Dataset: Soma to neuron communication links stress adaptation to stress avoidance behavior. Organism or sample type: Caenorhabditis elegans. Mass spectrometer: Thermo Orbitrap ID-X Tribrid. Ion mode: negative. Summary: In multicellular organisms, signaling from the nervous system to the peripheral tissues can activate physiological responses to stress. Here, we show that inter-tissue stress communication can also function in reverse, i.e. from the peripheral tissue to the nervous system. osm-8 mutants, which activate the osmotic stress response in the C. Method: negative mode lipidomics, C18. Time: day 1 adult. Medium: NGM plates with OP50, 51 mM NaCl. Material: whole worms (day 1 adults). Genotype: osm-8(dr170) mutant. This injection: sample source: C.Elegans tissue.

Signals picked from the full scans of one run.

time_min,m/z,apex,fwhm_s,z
11.58,744.554,4.0e4,8,-
11.61,980.580,6.9e4,9,-
11.61,770.533,6.8e4,23,-
11.61,575.270,4.2e4,18,-
11.61,302.132,4.2e4,40,-
11.63,655.551,1.2e5,8,1
11.63,820.510,6.0e4,6,-
11.68,555.384,2.4e5,9,1
11.68,773.533,2.1e5,9,-
11.71,835.511,1.9e5,12,1
11.71,846.526,1.2e5,6,-
11.73,688.491,2.4e5,9,-
11.73,936.593,1.2e5,9,1
11.73,660.542,1.1e5,6,-
11.73,392.200,4.0e4,17,-
11.73,643.551,3.9e4,6,-
11.76,875.564,1.1e5,8,1
11.76,858.525,6.5e4,6,-
11.76,453.394,3.8e4,15,-
11.76,565.286,3.7e4,21,-
11.79,892.606,2.7e5,9,-
11.79,713.512,1.9e5,9,-
11.79,814.594,9.9e4,12,-
11.79,519.317,7.4e4,183,-
11.79,405.249,6.0e4,184,-
11.79,420.232,5.4e4,107,-
11.79,446.247,4.4e4,37,-
11.81,369.191,9.6e4,175,-
11.81,390.185,8.0e4,41,-
11.81,768.554,7.2e4,9,-
11.81,340.293,6.9e4,70,-
11.81,467.374,5.5e4,24,-
11.81,559.276,5.1e4,151,-
11.81,332.179,5.0e4,27,-
11.81,309.134,4.5e4,76,-
11.81,309.280,4.5e4,15,-
11.81,469.207,4.4e4,30,-
11.81,585.328,3.8e4,9,-
11.84,797.603,1.7e5,11,1
11.84,355.285,1.1e5,219,-
11.84,457.208,8.7e4,257,-
11.84,469.353,5.7e4,116,-
11.84,376.205,5.5e4,32,-
11.84,774.564,5.4e4,14,-
11.84,453.358,5.0e4,6,-
11.84,873.634,4.7e4,9,-
11.84,477.306,4.5e4,81,-
11.84,545.333,4.5e4,40,-
11.84,260.158,4.2e4,23,-
11.84,461.312,3.9e4,35,-
11.84,499.364,3.7e4,20,-
11.86,811.670,9.2e4,9,-
11.86,577.323,5.4e4,64,-
11.86,367.176,4.7e4,23,-
11.86,339.217,3.9e4,24,-
11.89,801.547,1.0e5,11,-
11.89,411.311,7.2e4,134,-
11.89,300.153,6.2e4,347,-
11.89,409.295,5.1e4,30,-
11.91,787.574,7.0e4,11,-
11.91,815.597,5.4e4,15,-
11.91,975.624,5.3e4,14,-
11.91,557.333,4.9e4,14,-
11.91,331.212,4.8e4,32,-
11.91,381.301,4.2e4,53,-
11.94,761.533,1.3e5,9,1
11.94,404.200,5.6e4,232,-
11.94,603.302,5.0e4,61,-
11.94,281.176,4.1e4,18,-
11.96,788.543,2.2e5,11,1
11.96,435.187,4.9e4,33,-
11.96,439.379,4.0e4,29,-
11.96,633.349,3.9e4,12,-
11.99,671.489,1.1e5,11,1
11.99,796.510,1.1e5,9,-
11.99,808.549,7.5e4,8,-
11.99,507.281,4.2e4,69,-
11.99,460.263,3.8e4,29,-
11.99,373.259,3.7e4,23,-
11.99,302.169,3.7e4,9,-
12.01,950.609,1.5e5,11,1
12.01,483.332,6.0e4,128,-
12.01,589.359,5.2e4,8,-
12.01,436.227,3.8e4,20,-
12.01,871.581,3.8e4,11,-
12.01,393.176,3.8e4,46,-
12.01,257.066,3.7e4,11,-
12.01,401.290,3.7e4,33,-
12.04,503.286,1.1e5,495,-
12.04,416.200,5.6e4,27,-
12.04,474.286,4.5e4,20,-
12.04,362.190,4.4e4,50,-
12.04,289.998,4.3e4,11,-
12.04,402.221,3.9e4,50,-
12.04,593.318,3.9e4,38,-
12.04,549.255,3.8e4,23,-
12.06,280.236,4.8e4,254,-
12.06,430.216,3.8e4,12,-
12.06,485.348,3.8e4,23,-
12.09,822.526,2.1e5,12,1
12.09,800.543,1.9e5,9,-
12.09,325.311,5.0e4,102,-
12.09,327.108,4.2e4,55,-
12.12,962.609,1.2e5,12,1
12.12,603.448,1.2e5,8,-
12.14,784.510,6.2e4,15,1
12.17,792.575,2.4e5,11,1
12.17,764.523,2.0e5,9,1
12.17,288.117,4.3e4,14,-
12.17,317.977,3.8e4,11,-
12.19,453.234,4.1e4,6,-
12.19,565.286,3.9e4,11,-
12.22,305.023,4.3e4,6,-
12.22,772.549,4.1e4,20,-
12.24,886.577,8.5e4,6,-
12.24,481.229,3.7e4,8,-
12.27,700.372,8.8e4,8,1
12.27,759.554,5.0e4,8,-
12.29,796.510,2.3e5,8,1
12.29,892.606,8.3e4,12,-
12.29,281.103,4.9e4,105,-
12.32,1486.085,1.3e5,6,1
12.32,433.171,4.0e4,30,-
12.32,455.374,3.7e4,32,-
12.34,784.549,2.4e5,11,1
12.34,455.337,4.7e4,14,-
12.34,332.179,4.3e4,20,-
12.34,471.332,3.7e4,18,-
12.37,816.575,1.1e5,12,-
12.37,758.533,9.3e4,15,1
12.37,411.238,5.3e4,29,-
12.37,543.281,5.2e4,90,-
12.37,295.155,5.0e4,49,-
12.37,439.306,4.4e4,27,-
12.37,561.255,4.2e4,49,-
12.37,373.259,4.1e4,35,-
12.37,483.332,3.7e4,14,-
12.39,371.207,1.5e5,317,-
12.39,255.160,9.7e4,155,-
12.39,329.197,9.6e4,172,-
12.39,529.301,5.9e4,44,-
12.39,321.192,5.4e4,78,-
12.39,459.296,5.2e4,12,-
12.39,409.296,4.7e4,12,-
12.39,439.379,4.6e4,35,-
12.39,270.215,4.5e4,18,-
12.39,273.978,4.2e4,11,-
12.39,411.275,3.9e4,21,-
12.39,457.317,3.9e4,33,-
12.42,833.566,1.3e5,17,1
12.42,761.533,1.1e5,12,1
12.42,806.546,6.5e4,14,-
12.42,367.249,6.2e4,62,-
12.42,297.097,5.8e4,76,-
12.42,489.306,4.5e4,35,-
12.42,270.252,4.4e4,30,-
12.42,603.302,4.2e4,21,-
12.42,453.234,4.2e4,12,-
12.42,537.346,3.9e4,17,-
12.44,994.596,7.1e4,18,1
12.44,587.307,4.6e4,62,-
12.44,547.239,4.2e4,29,-
12.44,453.358,4.1e4,56,-
12.44,520.284,3.9e4,32,-
12.47,734.512,2.4e5,9,1
12.47,894.621,6.7e4,11,-
12.47,591.338,6.4e4,76,-
12.47,767.603,6.4e4,8,-
12.47,337.236,5.9e4,35,-
12.47,549.328,4.1e4,20,-
12.47,490.237,4.0e4,17,-
12.47,483.369,3.9e4,17,-
12.47,607.297,3.8e4,15,-
12.50,297.047,1.1e5,9,-
12.50,834.526,7.1e4,6,-
12.50,315.075,5.1e4,6,-
12.50,605.354,3.9e4,15,-
12.50,415.160,3.8e4,37,-
12.52,790.538,2.5e5,11,1
12.52,517.229,5.7e4,88,-
12.52,397.259,5.3e4,312,-
12.52,471.296,4.7e4,33,-
12.55,413.290,8.0e4,41,-
12.55,723.520,6.6e4,9,-
12.55,325.275,5.4e4,334,-
12.55,448.227,5.0e4,12,-
12.55,827.518,4.7e4,8,-
12.55,302.132,4.4e4,12,-
12.55,603.338,4.3e4,14,-
12.55,469.280,4.0e4,20,-
12.55,427.342,3.9e4,15,-
12.55,823.512,3.9e4,9,-
12.55,389.254,3.7e4,30,-
12.57,863.564,2.2e5,9,1
12.57,808.549,1.0e5,9,1
12.57,499.254,6.6e4,30,-
12.57,843.594,6.4e4,11,-
12.57,543.317,4.2e4,8,-
12.57,401.290,4.0e4,24,-
12.57,309.134,3.9e4,20,-
12.57,499.364,3.7e4,14,-
12.60,928.529,8.2e4,9,-
12.60,708.544,5.8e4,6,-
12.60,577.286,5.7e4,88,-
12.60,371.134,5.0e4,117,-
12.60,257.212,4.8e4,145,-
12.60,367.176,4.3e4,32,-
12.60,607.333,4.0e4,20,-
12.62,864.610,1.0e5,8,1
12.62,820.617,9.2e4,8,1
12.62,792.575,7.6e4,12,-
12.62,499.291,5.1e4,110,-
12.62,455.337,4.7e4,17,-
12.62,446.247,4.5e4,46,-
12.62,416.200,3.7e4,14,-
12.62,261.171,3.7e4,31,-
12.62,289.998,3.7e4,15,-
12.65,659.489,1.8e5,12,1
12.65,798.565,8.0e4,12,1
12.67,819.594,2.3e5,12,-
12.67,713.512,5.9e4,6,-
12.67,900.593,4.6e4,11,-
12.67,497.384,3.7e4,43,-
12.70,962.609,1.6e5,9,1
12.70,284.122,4.6e4,55,-
12.70,339.217,3.9e4,9,-
12.72,720.354,9.8e4,8,-
12.72,822.526,4.5e4,6,-
12.75,786.564,1.4e5,9,-
12.75,784.510,5.1e4,14,-
12.75,593.318,4.2e4,18,-
12.75,302.169,4.1e4,37,-
12.77,848.541,1.1e5,9,-
12.80,894.622,8.3e4,9,1
12.80,860.541,5.3e4,6,-
12.80,453.234,4.5e4,20,-
12.80,332.179,4.3e4,47,-
12.83,543.463,5.9e4,6,-
12.83,523.276,4.0e4,23,-
12.85,788.544,2.6e5,11,1
12.85,756.554,2.0e5,14,1
12.85,912.593,4.3e4,6,-
12.88,810.526,2.4e5,11,1
12.88,868.606,2.2e5,11,1
12.88,892.528,5.5e4,6,-
12.88,317.977,4.0e4,23,-
12.90,769.581,7.0e4,6,-
12.90,761.553,5.1e4,12,-
12.90,510.219,3.9e4,11,-
12.93,690.552,2.4e5,8,1
12.93,663.533,8.2e4,8,-
12.93,705.315,5.4e4,6,-
12.93,305.023,5.1e4,20,-
12.95,850.596,6.5e4,8,-
12.95,834.526,4.8e4,6,-
12.98,759.554,2.2e5,9,1
12.98,819.622,1.7e5,14,1
12.98,736.528,1.1e5,8,-
12.98,760.528,7.9e4,8,-
12.98,815.661,5.9e4,8,-
12.98,481.229,4.5e4,40,-
13.03,784.511,1.8e5,9,1
13.03,742.539,9.4e4,9,-
13.03,859.581,7.4e4,6,-
13.03,301.093,5.6e4,73,-
13.03,425.290,5.3e4,186,-
13.03,331.212,4.8e4,43,-
13.03,842.590,4.0e4,11,-
13.03,300.117,3.9e4,73,-
13.03,549.255,3.8e4,38,-
13.03,551.307,3.8e4,38,-
13.03,344.179,3.7e4,17,-
13.06,938.609,1.9e5,12,1
13.06,900.593,9.0e4,14,1
13.06,529.265,7.0e4,21,-
13.06,474.286,5.0e4,32,-
13.06,459.187,4.6e4,35,-
13.06,545.333,4.0e4,35,-
13.06,483.332,4.0e4,12,-
13.08,596.526,2.7e5,9,1
13.08,1488.100,7.5e4,6,-
13.08,471.296,5.6e4,34,-
13.08,551.271,5.2e4,189,-
13.08,605.318,5.0e4,76,-
13.08,346.195,4.8e4,15,-
13.08,477.197,4.4e4,49,-
13.08,437.202,3.9e4,14,-
13.11,810.526,1.8e5,23,1
13.11,429.285,5.5e4,32,-
13.11,395.316,5.2e4,35,-
13.11,513.306,4.8e4,149,-
13.11,476.258,4.7e4,104,-
13.11,295.155,4.7e4,15,-
13.11,260.158,4.2e4,24,-
13.11,499.364,4.2e4,23,-
13.11,469.280,4.0e4,21,-
13.11,399.311,3.7e4,9,-
13.13,772.549,1.4e5,12,1
13.13,857.552,6.5e4,12,-
13.13,376.169,6.1e4,189,-
13.13,513.270,5.7e4,148,-
13.13,257.240,5.6e4,329,-
13.13,353.306,4.9e4,93,-
13.13,270.252,4.8e4,66,-
13.13,589.359,4.7e4,17,-
13.13,503.213,4.6e4,96,-
13.13,543.281,4.4e4,34,-
13.13,425.217,4.1e4,34,-
13.13,446.211,4.0e4,15,-
13.13,339.217,3.8e4,26,-
13.13,474.242,3.8e4,21,-
13.13,489.306,3.8e4,12,-
13.16,357.228,9.4e4,309,-
13.16,495.478,7.7e4,6,-
13.16,427.233,7.1e4,32,-
13.16,413.254,7.0e4,26,-
13.16,515.322,5.9e4,32,-
13.16,402.221,5.9e4,17,-
13.16,253.181,5.6e4,142,-
13.16,557.296,5.6e4,17,-
13.16,577.323,5.0e4,31,-
13.16,409.332,4.9e4,21,-
13.16,420.232,4.6e4,17,-
13.16,314.132,4.5e4,18,-
13.16,471.332,4.4e4,20,-
13.16,499.218,4.2e4,31,-
13.16,439.306,4.1e4,17,-
13.16,372.174,3.8e4,24,-
13.18,455.265,6.5e4,34,-
13.18,357.264,5.4e4,49,-
13.18,821.599,5.3e4,12,-
13.18,459.296,5.2e4,44,-
13.18,415.306,4.7e4,52,-
13.18,302.169,4.3e4,21,-
13.18,469.317,4.1e4,24,-
13.18,404.237,4.0e4,20,-
13.18,409.295,3.8e4,32,-
13.21,561.255,5.6e4,24,-
13.21,575.270,4.7e4,114,-
13.21,258.143,4.4e4,84,-
13.21,645.295,4.0e4,23,-
13.21,411.238,3.8e4,20,-
13.23,718.314,2.3e5,11,1
13.23,847.581,1.0e5,17,1
13.23,1008.612,6.6e4,15,1
13.23,766.538,6.4e4,14,-
13.23,457.317,4.7e4,40,-
13.23,906.621,4.5e4,14,-
13.23,281.103,4.2e4,27,-
13.26,527.504,9.4e4,8,-
13.26,705.316,8.1e4,11,-
13.26,685.504,5.9e4,15,-
13.26,589.286,5.1e4,99,-
13.26,483.368,4.0e4,43,-
13.26,469.244,3.9e4,47,-
13.28,415.160,4.4e4,73,-
13.28,435.187,4.2e4,43,-
13.31,859.650,1.7e5,8,1
13.31,928.615,5.8e4,18,-
13.31,549.255,4.6e4,11,-
13.31,686.509,4.3e4,14,-
13.33,724.525,2.3e5,23,1
13.33,822.525,4.8e4,6,-
13.36,563.307,4.2e4,49,-
13.39,851.648,2.1e5,11,1
13.39,774.564,7.4e4,12,-
13.44,717.526,2.0e5,15,1
13.44,619.443,1.7e5,8,-
13.44,457.426,9.9e4,8,-
13.44,849.527,7.9e4,12,1
13.44,798.526,5.4e4,12,-
13.44,466.193,3.8e4,11,-
13.44,297.098,3.7e4,11,-
13.46,762.543,2.0e5,9,1
13.46,727.527,1.6e5,9,-
13.46,860.540,8.2e4,9,-
13.46,744.554,6.9e4,14,-
13.46,894.621,5.6e4,12,-
13.46,393.176,3.7e4,58,-
13.49,852.611,1.7e5,9,1
13.49,742.539,5.1e4,6,-
13.49,299.006,4.1e4,21,-
13.49,587.307,4.0e4,18,-
13.49,494.224,3.9e4,18,-
13.51,747.554,1.1e5,9,1
13.51,798.564,4.9e4,8,-
13.51,305.023,4.8e4,23,-
13.54,772.549,2.2e5,9,1
13.54,437.306,1.9e5,9,1
13.54,868.606,1.8e5,9,1
13.54,674.512,8.7e4,11,-
13.54,596.526,8.7e4,12,-
13.54,736.528,8.6e4,9,-
13.54,698.512,6.4e4,11,-
13.56,755.542,2.7e5,11,-
13.56,792.554,5.3e4,8,-
13.56,782.569,5.0e4,20,-
13.56,673.504,4.6e4,34,-
13.56,565.286,4.2e4,43,-
13.56,470.187,3.7e4,9,-
